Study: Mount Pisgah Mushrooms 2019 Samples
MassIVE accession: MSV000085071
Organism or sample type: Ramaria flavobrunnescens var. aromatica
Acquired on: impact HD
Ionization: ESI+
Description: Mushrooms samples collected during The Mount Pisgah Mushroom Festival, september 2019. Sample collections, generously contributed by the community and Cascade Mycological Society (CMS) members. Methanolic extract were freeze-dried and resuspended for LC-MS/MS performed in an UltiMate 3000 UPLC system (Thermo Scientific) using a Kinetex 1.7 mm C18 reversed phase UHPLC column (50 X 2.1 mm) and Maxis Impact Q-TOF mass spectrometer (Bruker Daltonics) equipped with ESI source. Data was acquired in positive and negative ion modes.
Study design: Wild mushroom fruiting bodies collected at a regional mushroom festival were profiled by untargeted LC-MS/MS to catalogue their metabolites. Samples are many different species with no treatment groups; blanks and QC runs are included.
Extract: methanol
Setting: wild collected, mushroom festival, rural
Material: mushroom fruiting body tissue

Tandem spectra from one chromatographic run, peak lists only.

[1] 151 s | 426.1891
>50% at m/z 137.0004.
10-50% at m/z 136.0381, 194.0630, 213.1060, 244.0817, 263.1263, 270.0631.
<10% at m/z 110.0686, 116.0448, 129.0778, 138.0039, 155.0951, 195.0669, 208.0787, 214.1021, 272.0775, 358.1688, 388.1754, 393.1876, 415.2273, 417.2416.

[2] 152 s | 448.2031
>50% at m/z 194.0630.
10-50% at m/z 110.0449, 137.0005, 167.0141, 195.0679, 201.1053, 238.0902, 265.1418, 282.1692, 320.1612, 448.2019.
<10% at m/z 86.0681, 116.0447, 120.0553, 138.0045, 162.0544, 168.0184, 208.0784, 224.0767, 430.2068, 445.1689, 446.1912.

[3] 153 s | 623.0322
>50% at m/z 540.0033, 623.0314.
10-50% at m/z 393.9638, 413.9716, 455.9820, 475.9896, 477.9854, 541.0064, 558.0159.
<10% at m/z 289.9301, 331.9435, 351.9521, 395.9609, 415.9664, 457.9805.

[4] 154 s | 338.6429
>50% at m/z 137.0000.
10-50% at m/z 175.0196, 194.0633, 220.0806.
<10% at m/z 136.0393, 138.0042, 163.0174, 187.0674, 215.0645, 253.1125, 291.1588, 308.1852.

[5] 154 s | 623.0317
>50% at m/z 540.0038, 623.0317.
10-50% at m/z 393.9648, 455.9815, 475.9899, 477.9845, 558.0140.
<10% at m/z 289.9323, 331.9437, 351.9499, 413.9724, 415.9650, 457.9756, 478.9830, 541.0070.

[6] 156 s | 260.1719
>50% at m/z 84.9995.
10-50% at m/z 201.0936, 260.1729.
<10% at m/z 71.0559, 144.0767, 202.1017, 258.1615.

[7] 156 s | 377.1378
>50% at m/z 243.0724.
10-50% at m/z 136.9995, 172.0663, 244.0766, 377.1370.
<10% at m/z 198.0490, 200.0646, 216.0599, 359.1265.

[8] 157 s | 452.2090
>50% at m/z 276.1332, 320.1612.
10-50% at m/z 136.0386, 277.1359, 321.1638, 452.2092.
<10% at m/z 258.1207.

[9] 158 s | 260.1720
>50% at m/z 84.9996.
10-50% at m/z 201.0944, 260.1709.
<10% at m/z 144.0800.

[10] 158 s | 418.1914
>50% at m/z 137.0004, 194.0629.
10-50% at m/z 195.0667, 208.0795, 282.1699, 418.1910.
<10% at m/z 138.0052, 265.1406, 403.1803.

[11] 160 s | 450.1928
>50% at m/z 318.1453.
10-50% at m/z 110.0455, 137.0008, 276.1339, 300.1336, 319.1478, 320.1609.
<10% at m/z 86.0684, 102.0272, 116.0441, 130.0238, 136.0396, 140.0466, 145.0395, 194.0617, 197.1101, 215.1206, 229.1398, 331.1731, 433.2179.

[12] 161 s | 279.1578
>50% at m/z 86.0679.
10-50% at m/z 69.0397, 120.0561, 166.0652.
<10% at m/z 121.0573, 137.0022.

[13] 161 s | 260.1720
>50% at m/z 84.9997.
10-50% at m/z 201.0941, 260.1700.
<10% at m/z 75.0152, 111.0538, 144.0787.

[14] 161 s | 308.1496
>50% at m/z 137.0008, 155.0966.
10-50% at m/z 113.0457, 172.1246.
<10% at m/z 156.1000.

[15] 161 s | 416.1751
>50% at m/z 137.0004, 194.0630.
10-50% at m/z 72.0501, 271.0575, 282.1678.
<10% at m/z 171.1282, 195.0678, 208.0803, 265.1419.

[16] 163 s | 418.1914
>50% at m/z 136.9998, 194.0630.
10-50% at m/z 195.0655, 208.0798, 216.1057, 282.1681, 418.1895.
<10% at m/z 202.0900, 265.1417.

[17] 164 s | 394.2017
>50% at m/z 262.1532.
10-50% at m/z 136.0387, 263.1542.
<10% at m/z 120.0541, 127.0859, 137.0000, 394.1969.

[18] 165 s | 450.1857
>50% at m/z 130.0257, 145.0383, 177.0130.
10-50% at m/z 99.0288, 131.0247, 136.9999, 153.0436, 177.9977, 181.0428, 195.0263, 199.0541, 256.0804.
<10% at m/z 84.0161, 120.0549, 127.0265, 159.9837, 194.0633, 231.0320, 274.0900, 288.0524, 306.0676, 320.1608.

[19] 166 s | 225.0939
>50% at m/z 205.1239.
10-50% at m/z 92.0223, 93.0266, 177.1261, 204.1191, 206.1266, 223.1361.
<10% at m/z 94.0326, 106.0383, 107.0425, 110.0350, 120.0533, 121.0571, 225.0952.

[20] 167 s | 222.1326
>50% at m/z 204.1209.
10-50% at m/z 92.0216, 93.0293, 106.0388, 118.0402, 176.1238, 205.1241, 222.1323.
<10% at m/z 119.0464, 120.0557, 132.0569, 134.0727, 202.1049, 220.1170.

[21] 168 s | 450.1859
>50% at m/z 110.0449, 130.0269, 145.0384, 239.0724, 269.1477.
10-50% at m/z 86.0681, 120.0583, 127.0275, 136.0619, 137.0006, 159.0586, 177.0130, 194.0628, 195.0253, 197.0848, 199.0529, 201.1064, 208.0547, 225.0861, 225.1055, 320.1666, 356.1836.

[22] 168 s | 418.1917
>50% at m/z 137.0003, 194.0626.
10-50% at m/z 282.1687, 418.1909.
<10% at m/z 155.0961, 195.0679, 208.0791, 236.1134, 245.0811, 265.1400.

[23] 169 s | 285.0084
>50% at m/z 92.0214, 108.0183, 155.9899.
<10% at m/z 109.0214, 110.0340, 129.9927.

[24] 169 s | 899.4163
>50% at m/z 899.4162.
10-50% at m/z 110.0456, 269.1483, 356.1843.
<10% at m/z 197.0851, 225.0819, 225.1065, 229.1029, 270.1511, 357.1867, 358.1536, 429.1931, 471.2150, 542.2549, 544.2227, 631.2578, 740.3233, 750.3096, 768.3217, 769.3257, 881.4067, 882.4120.

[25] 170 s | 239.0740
>50% at m/z 239.0741.
10-50% at m/z 105.0437, 119.0618.
<10% at m/z 79.0239, 115.0295, 117.0426, 135.0567, 155.0642, 156.9924, 159.0621, 167.0186, 219.0168.

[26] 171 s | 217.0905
>50% at m/z 111.0180, 155.0490.
10-50% at m/z 83.0199, 101.0327, 105.0436, 113.0351, 118.0422, 127.0511, 130.0413, 156.0521, 157.0545, 163.0561, 173.0612.
<10% at m/z 91.0238, 93.0438, 99.0175, 107.0233, 107.0603, 133.0402, 135.0599, 178.9801, 199.0798.

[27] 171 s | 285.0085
>50% at m/z 92.0219, 108.0184, 155.9900.
10-50% at m/z 129.9938.
<10% at m/z 109.0194, 110.0334, 156.9937.

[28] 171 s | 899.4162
>50% at m/z 899.4163.
10-50% at m/z 110.0459, 269.1488, 356.1862, 471.2155, 542.2592, 897.4059.
<10% at m/z 197.0855, 202.0625, 213.1069, 225.0794, 243.1207, 270.1500, 283.1254, 297.1576, 326.1950, 328.1052, 358.1588, 429.1856, 488.2653, 768.3016, 770.3641.

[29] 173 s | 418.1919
>50% at m/z 194.0629.
10-50% at m/z 136.9999, 195.0658, 282.1676, 418.1917.
<10% at m/z 208.0796, 265.1383.

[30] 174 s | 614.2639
>50% at m/z 186.0871.
10-50% at m/z 184.0717, 187.0896, 194.0624, 230.0802, 341.1764, 570.2742, 571.2776, 612.2553.
<10% at m/z 112.0855, 120.0579, 127.0068, 129.1152, 136.9998, 185.0780, 188.0819, 226.1017, 271.0990, 337.1145, 394.1792, 572.2739, 600.2889.

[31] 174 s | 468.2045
>50% at m/z 336.1563.
10-50% at m/z 152.0351, 274.1174, 292.1284, 318.1454, 337.1597.
<10% at m/z 123.0562, 256.1059, 293.1323, 300.1354, 319.1478.

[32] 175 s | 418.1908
>50% at m/z 194.0633.
10-50% at m/z 136.9999, 195.0663, 208.0790, 282.1695, 418.1893.
<10% at m/z 265.1415.

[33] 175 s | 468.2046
>50% at m/z 336.1567.
10-50% at m/z 152.0360, 256.1059, 274.1171, 292.1285, 318.1462, 337.1596.
<10% at m/z 123.0564, 137.0007, 293.1310, 300.1330, 319.1478.

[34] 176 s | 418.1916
>50% at m/z 137.0004, 194.0628.
10-50% at m/z 208.0786, 282.1687, 418.1907.
<10% at m/z 195.0659, 265.1422, 272.1387, 290.1518, 348.2076.

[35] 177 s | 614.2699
>50% at m/z 194.0633, 614.2706.
10-50% at m/z 136.9998, 195.0667, 346.1563, 394.1779, 417.2316, 434.2572, 570.2804.
<10% at m/z 208.0806, 328.1446, 390.1501, 418.2350, 435.2569, 478.2547, 571.2853, 600.2953.

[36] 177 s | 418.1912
>50% at m/z 137.0000, 194.0632.
10-50% at m/z 282.1693, 348.2081, 418.1911.
<10% at m/z 195.0664, 208.0795, 265.1410, 349.2135.

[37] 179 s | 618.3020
>50% at m/z 540.0038, 618.3020.
10-50% at m/z 194.0633, 394.1790, 477.9847, 558.0148.
<10% at m/z 137.0003, 195.0658, 319.1061, 331.9451, 337.1173, 351.9513, 393.9644, 395.1826, 413.9701, 415.9663, 455.9833, 475.9890, 482.2823, 541.0089, 600.2891, 616.2829.

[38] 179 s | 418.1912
>50% at m/z 137.0002, 194.0628.
10-50% at m/z 208.0801, 282.1692, 418.1897.
<10% at m/z 138.0041, 195.0660, 265.1423, 272.1372, 290.1504, 401.1654.

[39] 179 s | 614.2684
>50% at m/z 194.0634, 394.1799, 614.2692.
10-50% at m/z 137.0004, 186.0875, 208.0798, 282.1664, 295.1756, 337.1208, 390.1468, 482.2833, 570.2778, 600.2910.
<10% at m/z 195.0659, 213.1093, 265.1421, 319.1061, 392.1611, 395.1849, 407.2224, 408.1912, 418.1931.

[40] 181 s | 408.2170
>50% at m/z 141.1047, 276.1690.
10-50% at m/z 277.1724, 408.2181.
<10% at m/z 109.0756, 136.0507, 142.1080, 244.1414, 368.2354.

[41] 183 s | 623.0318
>50% at m/z 540.0036, 623.0311.
10-50% at m/z 331.9441, 393.9641, 413.9708, 415.9668, 455.9823, 475.9895, 477.9852, 541.0059, 558.0156.
<10% at m/z 269.9242, 289.9302, 290.9140, 351.9520, 353.9462, 395.9610, 457.9797, 478.9866, 620.3085.

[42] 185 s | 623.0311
>50% at m/z 540.0038, 623.0319.
10-50% at m/z 393.9628, 413.9697, 455.9820, 475.9893, 477.9847, 558.0150.
<10% at m/z 269.9252, 287.9357, 289.9316, 331.9437, 351.9511, 415.9676, 541.0083.

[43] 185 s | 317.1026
>50% at m/z 130.0409, 146.0377, 158.0386, 160.0536, 211.0700, 239.0660.
10-50% at m/z 112.0128, 132.0217, 132.0579, 137.0005, 138.0331, 140.0107, 140.0493, 159.0432, 168.9830, 172.0397, 183.0726, 185.0520, 187.0661, 221.0554, 285.0744, 317.0999.

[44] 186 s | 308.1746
>50% at m/z 126.0008, 185.0783, 195.0735, 262.1665, 308.1745.
10-50% at m/z 127.0079, 130.0410, 132.0576, 134.0723, 146.0385, 148.0531, 157.0533, 160.0332, 168.0614, 169.0592, 170.0560, 184.0699, 186.0854, 196.0748, 219.1214, 244.1534, 257.0781.

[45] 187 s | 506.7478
>50% at m/z 86.0680, 110.0455, 225.1061.
10-50% at m/z 187.0537, 197.0842, 197.1114, 201.1057, 223.1387, 225.0841, 229.1033, 243.1199, 251.1358, 322.1035, 340.1162, 358.1493, 382.2367, 383.1584, 393.1452, 411.1568, 469.2738, 498.1908, 499.1909.

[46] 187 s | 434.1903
>50% at m/z 159.0627.
10-50% at m/z 127.0872, 160.0666, 162.0016, 179.0293, 202.1084, 287.1298.
<10% at m/z 75.9920, 99.0534, 109.0759, 115.9912, 130.0268, 142.0098, 143.9893, 184.0973, 233.0428, 245.0799, 359.1547.

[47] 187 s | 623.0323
>50% at m/z 540.0043, 623.0316.
10-50% at m/z 393.9647, 413.9697, 455.9831, 475.9893, 477.9861, 558.0145.
<10% at m/z 289.9321, 331.9435, 351.9488, 415.9673, 457.9770, 541.0057.

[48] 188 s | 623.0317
>50% at m/z 540.0034, 623.0317.
10-50% at m/z 393.9639, 413.9707, 415.9667, 455.9829, 475.9898, 477.9853, 558.0153.
<10% at m/z 289.9323, 331.9450, 351.9493, 457.9796, 541.0067.

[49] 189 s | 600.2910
>50% at m/z 600.2900.
10-50% at m/z 137.0018, 194.0631, 376.1680, 377.1699.
<10% at m/z 86.0659, 169.0764, 195.0680, 208.0843, 319.1086, 337.1190, 390.1844, 391.1921, 447.2521, 464.2720, 465.2716, 582.2833, 583.2748, 597.3019, 597.3315, 598.2558, 598.3399.

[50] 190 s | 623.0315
>50% at m/z 540.0036, 623.0318.
10-50% at m/z 393.9632, 413.9706, 415.9663, 455.9824, 475.9893, 477.9848, 558.0157.
<10% at m/z 289.9293, 291.9259, 331.9449, 351.9514, 373.9561, 457.9811, 541.0076.

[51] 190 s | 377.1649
>50% at m/z 157.0550, 175.0664, 203.0638.
10-50% at m/z 130.0407, 132.0213, 158.0400, 159.0657, 221.0739.
<10% at m/z 109.0738, 122.0012, 127.0896, 136.9994, 160.0720, 176.0684, 185.0509, 185.0813, 186.0385, 194.0617, 202.1088, 204.0658, 297.1498, 375.1923.

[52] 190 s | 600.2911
>50% at m/z 600.2912.
10-50% at m/z 137.0002, 194.0630, 376.1684, 464.2711, 598.2751.
<10% at m/z 72.0513, 86.0694, 159.0724, 193.0800, 195.0667, 213.1067, 265.1396, 319.1087, 337.1198, 374.1502, 377.1699, 390.1836, 447.2427, 465.2699, 582.2802, 597.3621.

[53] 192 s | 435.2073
>50% at m/z 302.1498, 348.2077.
10-50% at m/z 86.0315, 223.1154, 303.1503, 330.1964, 349.2114, 373.2062, 433.2617, 435.2065.
<10% at m/z 130.0409, 158.0376, 184.0568, 189.0475, 202.0612, 221.0971, 239.0712, 287.0427, 289.1053, 315.1563, 374.2123, 418.2189.

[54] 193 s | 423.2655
>50% at m/z 223.1142.
10-50% at m/z 221.0990.
<10% at m/z 136.9990, 194.0636, 222.1059, 224.1169, 421.2186.

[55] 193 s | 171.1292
>50% at m/z 72.0137.
10-50% at m/z 83.0567, 89.0423, 171.1292.
<10% at m/z 72.0492, 91.0274, 98.9771.

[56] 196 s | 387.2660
>50% at m/z 205.1138.
10-50% at m/z 136.9998, 178.1004, 206.1175, 351.1582.
<10% at m/z 130.0421, 132.0584, 158.0380, 179.1027, 231.0598, 239.0674, 242.1032, 272.1149, 272.1494, 323.1628, 341.1759, 369.1721, 385.2025.

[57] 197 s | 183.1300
>50% at m/z 95.0579.
10-50% at m/z 67.0228, 72.0497, 81.0396, 91.0269, 93.0417, 95.0202, 105.0428, 109.0749, 117.0446, 119.0612, 137.0723, 147.0591, 165.0720, 167.0162.
<10% at m/z 79.0241, 97.9404, 103.0276, 107.0225, 118.9917, 128.0374, 171.0146.

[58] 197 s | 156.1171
>50% at m/z 95.0580.
10-50% at m/z 67.0233, 79.0244, 91.0263, 93.0427, 95.0207.
<10% at m/z 71.0187, 77.0084, 92.0302, 96.0602, 105.0185, 109.0747, 130.0400.

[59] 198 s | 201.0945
>50% at m/z 95.0580.
10-50% at m/z 67.0231, 91.0261, 93.0420, 109.0753, 119.0611.
<10% at m/z 71.0178, 77.0086, 79.0242, 81.0409, 96.0623, 137.0726.

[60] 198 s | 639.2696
>50% at m/z 275.0677, 439.1585.
10-50% at m/z 239.0443, 257.0560, 440.1624.
<10% at m/z 258.0594, 276.0713.
